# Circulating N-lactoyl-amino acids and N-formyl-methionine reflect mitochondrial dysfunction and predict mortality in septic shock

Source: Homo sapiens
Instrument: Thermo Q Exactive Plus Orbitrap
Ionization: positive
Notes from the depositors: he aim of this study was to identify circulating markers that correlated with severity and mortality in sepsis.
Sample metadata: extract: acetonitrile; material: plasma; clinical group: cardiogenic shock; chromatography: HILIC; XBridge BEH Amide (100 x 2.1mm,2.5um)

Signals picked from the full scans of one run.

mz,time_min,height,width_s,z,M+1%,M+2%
107.967,3.04,1.3e5,33,-,-,-
202.180,3.04,7.2e4,9,-,-,-
605.236,3.04,4.8e4,21,-,-,-
220.108,3.04,4.4e4,23,-,-,-
288.087,3.04,3.6e4,23,-,-,-
246.108,3.04,2.9e4,11,-,-,-
183.088,3.06,3.5e5,15,-,-,-
224.029,3.06,2.9e5,19,-,-,-
128.953,3.06,1.6e5,30,-,-,-
175.053,3.06,6.6e4,11,-,-,-
145.076,3.06,5.9e4,18,-,-,-
500.178,3.06,4.5e4,16,-,-,-
118.065,3.08,2.3e5,6,-,-,-
174.998,3.08,2.2e5,15,-,-,-
257.149,3.08,6.1e4,11,-,-,-
218.048,3.08,4.9e4,10,-,-,-
203.089,3.08,3.3e4,18,-,-,-
285.100,3.10,3.5e5,7,-,-,-
80.948,3.10,1.8e5,25,-,-,-
104.992,3.10,1.7e5,16,-,-,-
515.262,3.10,1.2e5,6,-,-,-
376.234,3.10,7.7e4,7,-,-,-
405.164,3.10,6.9e4,5,-,-,-
323.135,3.10,4.0e4,9,-,-,-
190.971,3.10,3.4e4,15,-,-,-
181.009,3.12,4.7e5,5,-,-,-
174.102,3.12,2.4e5,7,-,-,-
200.054,3.12,2.2e5,7,-,-,-
160.025,3.12,1.2e5,6,-,-,-
110.035,3.12,6.6e4,9,-,-,-
196.983,3.12,5.9e4,5,-,-,-
311.040,3.12,5.2e4,5,-,-,-
420.239,3.12,3.6e4,5,-,-,-
143.072,3.14,9.9e4,7,-,-,-
493.280,3.14,9.7e4,7,-,-,-
273.084,3.16,8.1e5,5,-,-,-
138.043,3.16,7.5e5,7,-,-,-
272.086,3.16,2.5e5,4,-,-,-
195.099,3.16,1.8e5,5,-,-,-
265.111,3.16,1.6e5,74,-,-,-
